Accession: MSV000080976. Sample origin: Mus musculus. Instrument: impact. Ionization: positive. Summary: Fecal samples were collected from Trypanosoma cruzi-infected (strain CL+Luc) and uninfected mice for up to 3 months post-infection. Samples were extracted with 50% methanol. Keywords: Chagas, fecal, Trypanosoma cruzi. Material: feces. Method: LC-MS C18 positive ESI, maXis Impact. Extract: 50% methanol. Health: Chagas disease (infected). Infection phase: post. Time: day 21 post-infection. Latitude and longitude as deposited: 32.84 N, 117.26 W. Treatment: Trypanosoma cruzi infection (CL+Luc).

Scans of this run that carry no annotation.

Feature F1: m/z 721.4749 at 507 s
mz: 99.087 117.097 157.127 175.138 233.181 389.254 447.296 491.286 549.327 665.407 718.123 718.457 718.788 721.475
RelativeIntensity: 19 57 19 49 21 21 20 20 24 21 24 37 31 999

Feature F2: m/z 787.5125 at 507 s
mz: 99.087 115.082 117.097 157.128 175.137 215.148 233.180 389.255 447.294 681.410 739.447 781.983 782.487 787.513
RelativeIntensity: 28 33 69 36 55 21 33 32 23 22 22 34 21 999

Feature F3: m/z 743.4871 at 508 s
mz: 117.097 157.109 157.126 175.138 186.129 233.177 389.254 419.230 447.294 651.395 683.454 683.787 709.434 743.486
RelativeIntensity: 65 23 18 31 24 19 25 19 22 20 31 26 22 999

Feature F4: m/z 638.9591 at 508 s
mz: 117.097 157.109 175.138 233.178 313.201 331.211 389.254 447.294 505.335 563.377 635.414 635.748 636.083 636.417
RelativeIntensity: 267 122 211 135 128 130 283 274 240 135 892 999 797 371

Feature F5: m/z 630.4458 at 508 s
mz: 117.097 133.091 175.138 233.179 313.204 331.212 371.240 389.254 447.297 505.335 563.380 621.421 627.401 628.407
RelativeIntensity: 997 317 758 354 414 481 315 999 952 759 556 524 305 345

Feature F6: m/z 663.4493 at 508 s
mz: 115.081 117.097 175.138 186.127 563.371 605.402 605.737 606.071 659.758 660.087 660.425 660.751 661.442 663.450
RelativeIntensity: 45 109 81 47 59 202 194 92 95 217 184 46 45 999

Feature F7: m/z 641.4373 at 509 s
mz: 117.097 175.138 186.128 233.178 313.202 331.214 371.245 389.252 447.294 505.336 563.376 621.422 639.401 641.438
RelativeIntensity: 41 35 13 14 17 20 15 42 43 32 25 20 15 999

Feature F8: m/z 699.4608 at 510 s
mz: 117.097 175.137 233.179 389.253 447.258 447.294 639.425 639.758 644.101 670.460 679.428 697.424 697.755 699.462
RelativeIntensity: 37 24 19 24 15 23 32 27 19 26 18 22 16 999

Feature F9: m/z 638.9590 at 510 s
mz: 117.096 175.138 389.254 447.296 505.335 563.378 580.722 621.419 635.414 635.748 636.083 636.414 636.751 637.400
RelativeIntensity: 243 201 215 264 228 153 114 119 745 999 724 384 115 148

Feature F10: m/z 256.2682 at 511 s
mz: 70.075 83.094 84.087 85.109 98.103 154.162 238.258 256.269
RelativeIntensity: 100 64 178 54 59 57 128 999

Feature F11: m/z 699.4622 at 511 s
mz: 117.097 175.138 389.216 389.250 447.295 505.302 639.427 639.761 644.436 670.460 697.090 697.422 697.758 699.461
RelativeIntensity: 49 36 19 21 26 19 47 40 23 20 32 47 27 999

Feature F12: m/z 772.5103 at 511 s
mz: 117.098 157.109 157.128 175.138 186.130 233.179 389.253 419.226 447.296 505.337 593.357 651.396 767.479 772.510
RelativeIntensity: 39 22 15 31 17 20 19 18 23 16 24 21 17 999

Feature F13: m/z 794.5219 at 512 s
mz: 117.097 157.127 175.138 186.130 233.179 389.255 447.296 753.462 791.510 791.849 792.180 792.523 792.979 794.523
RelativeIntensity: 39 20 38 24 21 28 27 26 38 43 27 22 32 999

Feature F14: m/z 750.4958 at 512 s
mz: 117.097 175.138 389.253 433.245 447.297 491.286 549.327 665.412 723.453 747.486 747.821 748.155 748.492 750.496
RelativeIntensity: 39 31 29 17 22 17 21 22 16 92 83 59 37 999

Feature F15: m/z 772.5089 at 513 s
mz: 99.087 117.098 157.110 157.127 175.138 186.129 233.179 389.251 447.297 505.336 593.353 651.394 767.480 772.509
RelativeIntensity: 18 39 21 21 27 23 18 28 19 21 21 20 18 999

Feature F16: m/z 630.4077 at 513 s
mz: 117.098 175.138 331.212 389.255 447.294 505.338 563.377 570.720 571.058 621.418 625.346 627.407 628.405 630.406
RelativeIntensity: 92 38 46 81 84 66 59 48 42 43 41 51 46 999

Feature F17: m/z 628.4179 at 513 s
mz: 117.098 389.254 447.295 505.336 563.379 570.721 571.059 625.061 625.409 625.744 626.080 626.411 626.746 626.914
RelativeIntensity: 121 79 107 70 67 86 69 133 999 894 571 324 84 77

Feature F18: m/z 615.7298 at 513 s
mz: 117.097 175.138 233.180 313.201 331.212 389.254 407.193 447.297 505.336 563.376 612.411 612.914 613.400 615.730
RelativeIntensity: 69 31 31 38 34 66 36 82 56 33 69 42 39 999

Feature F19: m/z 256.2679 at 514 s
mz: 69.078 70.073 83.093 84.088 95.093 98.105 238.256 256.269
RelativeIntensity: 59 103 141 121 35 60 163 999

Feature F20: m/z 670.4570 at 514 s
mz: 117.097 175.139 186.130 313.202 331.215 389.254 447.296 505.337 563.378 610.075 610.410 621.421 668.748 670.458
RelativeIntensity: 31 29 14 16 16 40 40 32 26 15 20 24 18 999

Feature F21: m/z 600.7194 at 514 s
mz: 117.098 175.139 331.212 363.166 371.245 389.257 447.295 505.336 563.378 595.332 597.386 598.388 598.887 600.719
RelativeIntensity: 72 37 35 50 36 67 69 47 40 30 27 40 29 999

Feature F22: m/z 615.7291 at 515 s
mz: 117.097 175.138 389.255 407.193 447.261 447.297 505.336 563.346 563.379 612.398 612.904 613.404 613.898 615.730
RelativeIntensity: 77 51 91 35 38 72 68 37 42 170 96 85 43 999

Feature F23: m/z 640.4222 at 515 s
mz: 117.097 133.092 175.139 313.203 331.212 389.255 447.294 505.336 563.375 597.349 637.402 638.386 638.718 640.422
RelativeIntensity: 70 37 32 33 32 69 55 57 38 33 36 37 29 999

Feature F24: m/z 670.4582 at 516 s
mz: 117.097 175.138 313.203 331.214 389.255 447.297 505.336 563.377 621.421 667.735 668.069 668.403 668.756 670.458
RelativeIntensity: 34 22 17 19 37 44 35 24 26 14 22 14 20 999

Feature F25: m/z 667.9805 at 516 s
mz: 117.097 157.128 175.139 233.180 389.254 447.296 505.339 563.378 621.422 664.095 664.429 664.764 665.098 665.432
RelativeIntensity: 223 91 179 116 224 237 213 148 119 107 999 819 424 209

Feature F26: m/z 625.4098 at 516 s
mz: 117.097 175.139 223.068 299.066 355.074 389.253 437.235 447.296 505.338 563.379 611.365 621.420 623.391 625.410
RelativeIntensity: 70 36 41 44 88 72 33 75 56 42 36 32 32 999

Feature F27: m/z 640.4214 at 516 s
mz: 117.097 133.091 175.137 313.201 331.214 389.255 447.297 505.334 563.380 597.353 637.405 638.386 638.715 640.421
RelativeIntensity: 79 36 49 31 40 84 88 59 64 33 52 75 50 999

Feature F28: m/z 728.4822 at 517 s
mz: 117.097 157.129 175.139 233.178 389.255 447.294 505.336 673.449 673.783 674.114 699.479 703.791 726.774 728.482
RelativeIntensity: 66 29 52 32 33 35 31 36 28 35 28 36 30 999

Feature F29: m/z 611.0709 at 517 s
mz: 87.051 117.098 175.138 313.203 331.215 355.074 371.240 389.254 393.216 440.269 447.293 505.338 563.379 611.070
RelativeIntensity: 49 63 41 35 30 31 32 68 32 27 75 55 43 999

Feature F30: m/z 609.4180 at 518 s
mz: 87.052 117.097 175.138 313.204 389.254 447.294 505.336 563.375 605.726 606.061 606.398 606.729 606.899 607.397
RelativeIntensity: 198 202 213 146 257 267 230 161 273 986 999 267 143 158

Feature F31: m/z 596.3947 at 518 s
mz: 117.096 133.092 175.138 313.204 349.185 389.254 407.228 447.293 448.293 505.334 523.312 563.371 581.359 596.393
RelativeIntensity: 59 24 41 28 23 59 25 67 25 64 23 40 27 999

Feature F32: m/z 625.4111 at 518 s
mz: 117.097 223.068 225.048 285.013 299.066 300.066 355.073 356.074 359.031 371.108 389.254 447.295 505.335 625.408
RelativeIntensity: 124 284 101 178 263 67 481 108 103 118 113 121 88 999

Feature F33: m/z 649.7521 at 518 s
mz: 115.082 117.097 133.093 157.127 175.138 389.253 447.295 505.336 563.377 590.069 590.410 590.734 647.432 649.752
RelativeIntensity: 40 76 50 39 65 97 83 74 57 127 76 52 81 999

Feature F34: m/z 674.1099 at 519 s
mz: 117.097 133.091 175.138 389.255 447.293 505.336 615.080 670.458 670.961 671.461 671.758 671.964 672.446 674.110
RelativeIntensity: 58 41 48 50 59 46 39 529 830 395 49 153 56 999

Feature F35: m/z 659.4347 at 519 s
mz: 117.097 133.092 175.140 177.118 233.180 389.252 447.295 505.337 563.374 656.433 656.745 657.078 657.424 659.433
RelativeIntensity: 77 58 43 41 34 45 69 55 34 52 34 52 53 999

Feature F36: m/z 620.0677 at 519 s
mz: 103.045 117.098 133.093 175.138 331.213 363.166 371.245 389.254 425.247 447.296 505.337 563.381 595.333 620.067
RelativeIntensity: 31 73 38 67 45 40 32 74 34 100 63 41 39 999

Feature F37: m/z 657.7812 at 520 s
mz: 117.098 133.092 175.139 389.253 447.293 505.337 563.381 621.419 654.089 654.425 654.758 655.094 655.429 655.931
RelativeIntensity: 171 162 173 145 198 182 120 111 280 941 999 558 543 145

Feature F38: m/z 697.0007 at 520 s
mz: 117.098 157.110 175.139 186.129 233.180 389.254 447.296 505.337 563.378 621.419 679.464 693.447 693.783 694.119
RelativeIntensity: 878 399 831 374 409 877 999 941 710 561 444 702 602 391

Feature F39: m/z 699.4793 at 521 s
mz: 117.097 157.109 175.138 186.130 233.180 331.213 389.254 447.295 505.337 563.378 621.421 679.461 697.087 699.480
RelativeIntensity: 33 16 25 15 16 15 36 47 43 32 28 23 17 999

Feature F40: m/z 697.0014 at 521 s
mz: 117.097 175.138 233.180 331.213 389.254 447.295 505.336 563.379 621.420 679.461 693.455 693.789 694.121 694.452
RelativeIntensity: 746 600 314 259 568 734 698 557 475 348 880 999 658 466

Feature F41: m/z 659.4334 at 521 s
mz: 117.097 133.092 175.139 331.213 389.252 447.295 505.337 563.376 604.743 621.416 655.388 656.413 657.418 659.433
RelativeIntensity: 62 37 63 33 72 79 68 41 30 34 40 37 47 999

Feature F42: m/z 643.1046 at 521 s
mz: 117.097 175.139 233.180 389.253 447.294 505.336 639.412 639.748 640.084 640.414 640.751 640.912 641.085 641.417
RelativeIntensity: 88 90 57 96 108 92 117 658 529 999 159 542 68 323

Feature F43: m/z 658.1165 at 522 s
mz: 117.097 133.092 175.139 389.253 447.294 505.338 563.379 621.420 654.424 654.758 655.092 655.427 655.758 656.418
RelativeIntensity: 188 90 108 141 153 116 98 92 541 999 728 351 101 141

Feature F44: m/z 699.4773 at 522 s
mz: 117.097 175.137 186.129 233.180 331.211 389.252 447.294 505.334 563.377 621.418 679.460 697.082 697.441 699.478
RelativeIntensity: 34 23 15 16 15 36 48 36 36 32 21 17 18 999

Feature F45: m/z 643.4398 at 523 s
mz: 117.096 175.138 389.254 447.293 505.333 563.379 639.746 640.082 640.413 640.751 640.914 641.086 641.419 641.930
RelativeIntensity: 71 55 72 88 73 68 354 699 999 198 361 76 303 99

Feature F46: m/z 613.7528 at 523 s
mz: 117.097 175.138 349.185 389.251 447.292 476.298 505.335 563.375 610.061 610.396 610.730 611.065 611.398 611.894
RelativeIntensity: 165 139 94 240 234 95 182 160 153 999 837 511 401 157

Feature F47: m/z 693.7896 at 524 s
mz: 99.087 115.081 117.097 133.093 175.138 389.252 447.295 505.335 563.379 621.419 690.767 691.099 691.451 693.791
RelativeIntensity: 44 37 65 45 50 66 58 61 39 35 35 34 44 999

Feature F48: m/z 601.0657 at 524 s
mz: 117.097 133.092 157.127 313.202 331.211 389.253 447.294 505.337 563.373 595.367 598.397 598.897 599.396 601.065
RelativeIntensity: 68 24 27 34 32 87 92 52 34 29 55 28 29 999

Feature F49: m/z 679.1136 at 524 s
mz: 117.096 133.092 175.138 177.118 389.254 447.291 505.335 563.378 624.093 624.429 676.088 676.426 677.414 679.115
RelativeIntensity: 48 49 27 30 29 27 28 31 31 29 41 44 52 999

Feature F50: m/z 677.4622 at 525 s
mz: 89.067 117.097 133.093 175.137 389.251 447.295 505.335 563.376 673.770 674.106 674.441 674.775 675.109 675.427
RelativeIntensity: 117 191 154 145 148 183 115 133 467 999 982 379 182 172

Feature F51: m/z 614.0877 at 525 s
mz: 117.098 175.138 331.212 389.253 447.295 505.332 563.374 610.399 610.732 611.068 611.398 611.738 611.890 612.414
RelativeIntensity: 124 78 72 181 165 151 89 254 999 679 423 139 108 220

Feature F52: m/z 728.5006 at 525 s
mz: 117.097 175.138 186.130 233.179 313.203 331.212 389.254 447.295 505.336 563.379 621.421 679.461 726.793 728.501
RelativeIntensity: 34 25 17 15 13 13 42 42 42 32 28 23 15 999

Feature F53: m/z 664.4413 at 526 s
mz: 87.051 117.098 133.092 175.139 389.253 447.294 491.313 505.335 563.380 609.415 609.749 661.417 661.751 664.441
RelativeIntensity: 42 51 28 31 39 43 24 40 34 35 27 32 27 999

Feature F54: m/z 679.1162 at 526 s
mz: 99.087 117.096 133.092 175.139 389.254 447.293 505.336 542.337 563.379 621.419 676.090 676.436 677.412 679.116
RelativeIntensity: 23 45 24 37 42 66 51 25 36 29 25 24 45 999

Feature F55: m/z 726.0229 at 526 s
mz: 117.097 175.138 186.130 233.179 389.254 447.294 505.336 563.379 621.418 679.463 722.806 723.144 723.478 723.811
RelativeIntensity: 781 625 314 384 718 771 699 577 509 454 925 999 611 388

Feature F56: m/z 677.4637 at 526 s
mz: 117.097 133.092 175.138 389.254 447.296 505.335 563.379 621.419 655.389 673.773 674.107 674.442 674.776 675.113
RelativeIntensity: 176 122 134 132 229 157 142 103 111 545 999 807 306 168

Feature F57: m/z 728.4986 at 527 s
mz: 99.087 117.097 175.138 186.130 233.179 313.200 331.212 389.254 447.294 505.336 563.378 621.419 679.461 728.499
RelativeIntensity: 12 29 22 15 13 12 14 34 44 43 33 29 21 999

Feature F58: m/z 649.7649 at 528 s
mz: 117.097 133.092 175.138 331.214 389.253 393.213 447.293 505.334 527.335 563.376 567.337 621.419 625.376 649.764
RelativeIntensity: 59 31 36 23 54 27 59 54 22 40 21 35 28 999

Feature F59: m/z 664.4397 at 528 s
mz: 117.096 157.128 175.139 389.254 404.242 433.266 437.239 447.295 505.339 563.377 607.392 611.367 621.417 664.440
RelativeIntensity: 49 23 41 51 28 24 28 55 51 42 21 32 32 999

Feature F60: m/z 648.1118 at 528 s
mz: 117.097 175.138 389.253 393.211 447.295 505.335 563.378 621.419 625.381 644.422 644.755 645.091 645.426 645.759
RelativeIntensity: 208 162 227 122 227 207 167 118 120 347 999 776 303 157

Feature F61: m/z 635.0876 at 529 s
mz: 117.097 175.138 331.212 349.187 389.250 447.290 505.333 563.374 621.416 632.158 632.428 632.934 633.435 635.088
RelativeIntensity: 43 26 27 27 55 73 60 50 38 47 126 98 37 999

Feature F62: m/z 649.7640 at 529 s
mz: 117.098 175.138 313.205 331.207 389.252 393.212 447.296 469.291 505.335 563.376 621.421 625.379 647.432 649.763
RelativeIntensity: 39 37 25 28 62 34 58 29 52 44 40 36 28 999

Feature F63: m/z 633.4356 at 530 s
mz: 117.097 175.139 389.250 447.290 505.333 563.376 621.414 629.744 630.080 630.414 630.747 631.080 631.910 633.432
RelativeIntensity: 220 130 206 254 235 190 141 362 999 753 301 141 149 186

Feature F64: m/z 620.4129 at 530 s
mz: 117.097 133.092 175.139 233.180 313.201 389.254 447.293 505.334 563.380 595.367 617.408 617.910 618.411 620.412
RelativeIntensity: 36 22 34 21 22 48 58 48 32 25 86 53 32 999

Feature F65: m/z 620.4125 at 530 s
mz: 117.097 175.137 313.202 331.211 363.204 389.253 447.295 505.334 563.379 595.366 617.407 617.911 618.414 620.413
RelativeIntensity: 49 30 28 23 22 54 70 53 40 27 133 98 41 999

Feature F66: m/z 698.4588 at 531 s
mz: 87.051 117.097 133.091 144.083 175.137 389.251 447.293 505.334 563.375 621.423 679.456 695.444 696.112 698.460
RelativeIntensity: 39 25 29 18 21 21 33 24 20 19 19 29 18 999

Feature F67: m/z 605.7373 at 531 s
mz: 117.097 175.138 313.205 331.212 377.217 389.254 432.274 447.296 461.292 490.312 505.336 563.376 603.408 605.737
RelativeIntensity: 45 28 24 21 21 50 25 65 18 17 45 38 44 999

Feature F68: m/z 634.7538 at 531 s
mz: 117.097 175.137 233.179 313.202 389.252 447.289 505.332 563.376 621.418 631.909 632.160 632.429 632.931 634.753
RelativeIntensity: 56 39 30 32 58 75 63 45 40 35 49 210 160 999

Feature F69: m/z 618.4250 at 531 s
mz: 117.097 133.091 157.127 175.138 389.255 447.293 505.335 563.380 614.733 615.068 615.403 615.737 616.071 616.404
RelativeIntensity: 85 47 52 68 99 116 113 71 236 999 981 415 182 54

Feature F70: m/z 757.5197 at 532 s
mz: 117.097 157.109 175.138 186.130 233.178 331.210 389.254 447.294 505.336 563.378 621.418 679.460 737.502 757.520
RelativeIntensity: 31 15 25 19 15 15 35 44 40 38 35 25 22 999

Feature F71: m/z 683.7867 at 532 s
mz: 89.067 117.097 133.092 175.138 389.250 433.270 447.294 491.309 505.334 563.377 621.419 679.461 681.437 683.787
RelativeIntensity: 20 44 26 32 38 21 42 21 41 35 28 27 22 999

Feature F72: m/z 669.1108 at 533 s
mz: 99.087 117.098 133.092 175.137 389.252 433.279 447.293 469.291 505.336 563.374 621.423 665.439 666.423 669.111
RelativeIntensity: 20 36 34 24 37 17 41 17 32 25 18 17 22 999

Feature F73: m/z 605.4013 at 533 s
mz: 117.097 175.137 313.201 331.211 374.228 377.217 389.252 435.257 447.294 505.335 563.377 564.382 603.413 605.403
RelativeIntensity: 38 26 25 22 21 21 85 23 72 53 40 21 74 999

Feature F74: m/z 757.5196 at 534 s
mz: 117.097 157.109 175.138 186.129 233.179 331.212 389.253 447.294 505.335 563.377 621.419 679.460 737.502 757.520
RelativeIntensity: 32 13 23 17 16 14 36 46 44 41 36 29 23 999

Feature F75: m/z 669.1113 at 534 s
mz: 117.097 133.092 175.139 389.253 393.211 440.269 447.294 469.293 498.311 505.334 563.373 567.336 621.418 669.110
RelativeIntensity: 50 23 29 48 27 21 66 23 19 48 49 20 38 999

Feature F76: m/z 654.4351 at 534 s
mz: 99.086 117.097 133.092 175.138 177.117 349.187 389.249 447.292 505.333 563.373 621.415 639.391 651.422 654.435
RelativeIntensity: 20 37 28 35 20 22 49 56 58 43 37 23 20 999

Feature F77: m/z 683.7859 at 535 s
mz: 99.087 117.097 175.138 389.252 433.267 437.236 447.295 462.281 505.336 563.375 621.421 669.405 679.457 683.787
RelativeIntensity: 27 43 36 54 28 29 69 31 48 49 45 30 35 999

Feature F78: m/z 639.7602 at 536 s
mz: 117.097 133.092 175.138 313.203 389.254 425.265 447.294 454.286 483.303 505.335 563.377 595.367 621.418 639.759
RelativeIntensity: 40 21 31 19 50 23 60 20 20 52 31 25 34 999

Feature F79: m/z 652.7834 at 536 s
mz: 117.097 175.138 349.185 389.253 447.293 505.332 563.374 621.419 639.395 649.092 649.426 649.760 650.092 650.425
RelativeIntensity: 197 122 107 196 283 228 212 192 108 367 999 686 262 153

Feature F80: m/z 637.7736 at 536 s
mz: 117.097 175.138 389.253 447.295 505.337 563.375 621.418 634.082 634.416 634.751 635.086 635.417 635.662 635.912
RelativeIntensity: 162 156 180 185 201 141 126 257 938 999 516 451 221 186

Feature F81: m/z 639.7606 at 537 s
mz: 117.097 175.138 331.213 363.201 371.244 389.253 447.295 454.287 505.337 512.328 563.377 595.363 621.421 639.761
RelativeIntensity: 54 33 21 23 22 54 73 26 58 21 44 27 39 999

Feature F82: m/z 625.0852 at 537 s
mz: 117.097 133.091 175.137 313.202 389.255 403.256 432.272 447.296 461.295 505.334 563.381 609.381 621.421 625.085
RelativeIntensity: 34 24 29 24 50 27 20 49 19 56 33 22 39 999

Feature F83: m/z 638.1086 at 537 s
mz: 117.097 175.139 389.256 447.294 505.337 563.377 621.420 634.421 634.752 635.086 635.419 635.663 635.753 635.914
RelativeIntensity: 185 166 240 250 234 160 166 376 999 646 480 214 156 221

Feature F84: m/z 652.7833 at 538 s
mz: 117.097 175.139 349.185 389.249 447.296 505.334 563.375 621.418 639.395 649.092 649.427 649.763 650.099 650.430
RelativeIntensity: 133 121 103 198 252 181 141 127 92 340 999 719 260 167

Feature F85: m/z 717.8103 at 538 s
mz: 99.087 117.098 133.092 157.128 175.139 233.180 389.252 447.293 505.336 563.378 621.418 679.456 714.449 717.811
RelativeIntensity: 28 50 36 24 41 25 29 37 40 26 37 26 28 999

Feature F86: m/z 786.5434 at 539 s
mz: 117.097 157.110 157.128 175.138 186.130 233.180 389.255 447.297 505.338 563.380 621.423 679.464 737.505 786.544
RelativeIntensity: 37 19 17 29 22 16 40 52 52 47 42 36 29 999

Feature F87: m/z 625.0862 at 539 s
mz: 117.097 175.138 331.214 371.243 389.256 432.275 435.262 447.296 461.296 505.336 563.379 609.384 621.417 625.087
RelativeIntensity: 39 35 21 23 51 29 21 62 28 47 37 34 40 999

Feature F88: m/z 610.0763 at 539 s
mz: 117.098 175.139 177.118 313.202 331.213 371.244 389.254 391.232 439.283 447.296 449.276 505.336 563.378 610.076
RelativeIntensity: 37 30 20 19 25 24 56 22 20 60 24 49 32 999

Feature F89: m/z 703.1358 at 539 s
mz: 99.087 117.098 133.093 157.128 175.138 389.254 447.298 505.335 520.326 563.377 621.419 679.460 699.453 703.136
RelativeIntensity: 30 52 32 26 30 42 40 48 28 37 44 33 28 999

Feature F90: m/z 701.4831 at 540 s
mz: 117.098 133.093 175.139 389.253 447.295 505.336 563.379 621.417 697.792 698.127 698.461 698.796 699.129 699.472
RelativeIntensity: 245 167 231 191 231 200 184 200 602 983 999 367 149 303

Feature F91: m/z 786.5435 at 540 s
mz: 117.097 157.127 175.138 186.129 233.179 331.213 389.254 447.296 505.336 563.378 621.420 679.464 737.504 786.544
RelativeIntensity: 35 16 30 22 19 17 43 53 49 47 43 34 29 999
